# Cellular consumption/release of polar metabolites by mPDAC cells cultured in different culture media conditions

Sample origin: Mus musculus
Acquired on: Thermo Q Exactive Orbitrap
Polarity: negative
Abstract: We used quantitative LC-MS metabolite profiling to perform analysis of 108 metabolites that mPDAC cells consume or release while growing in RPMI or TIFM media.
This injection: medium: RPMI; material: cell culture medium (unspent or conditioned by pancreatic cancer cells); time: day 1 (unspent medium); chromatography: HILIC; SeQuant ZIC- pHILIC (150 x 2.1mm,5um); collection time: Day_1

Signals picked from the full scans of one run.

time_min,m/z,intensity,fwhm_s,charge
12.21,350.863,4.0e4,50,-
12.21,638.141,2.8e4,22,-
12.21,865.179,2.1e4,7,-
12.21,335.053,2.1e4,8,-
12.23,94.989,3.3e4,16,-
12.23,412.095,2.9e4,41,-
12.23,220.066,2.5e4,10,-
12.23,140.073,2.3e4,64,-
12.23,190.037,1.9e4,13,-
12.23,209.032,1.8e4,16,-
12.23,159.596,1.8e4,17,-
12.25,154.063,3.3e4,54,-
12.25,171.068,2.4e4,59,-
12.25,94.972,2.2e4,41,-
12.27,224.918,5.0e4,53,-
12.27,474.846,4.3e4,36,-
12.27,156.945,3.5e4,25,-
12.27,492.857,2.3e4,29,-
12.27,662.392,2.2e4,36,-
12.27,157.088,1.7e4,11,-
12.29,298.120,1.1e5,16,-
12.29,414.879,6.0e4,39,-
12.29,332.862,5.0e4,58,-
12.29,253.078,2.8e4,21,-
12.29,159.068,2.1e4,34,-
12.29,99.009,1.9e4,11,-
12.31,307.153,8.8e4,27,-
12.31,288.911,4.2e4,34,-
12.31,337.901,3.1e4,38,-
12.31,107.935,2.2e4,53,-
12.31,194.050,1.9e4,6,-
12.33,286.914,8.4e4,30,-
12.33,174.963,5.9e4,36,-
12.33,188.094,4.8e4,50,-
12.33,362.061,3.7e4,27,-
12.33,123.990,2.0e4,28,-
12.35,252.886,1.8e5,57,-
12.35,212.061,1.6e5,28,-
12.35,210.933,1.5e5,34,-
12.35,411.093,1.3e5,45,-
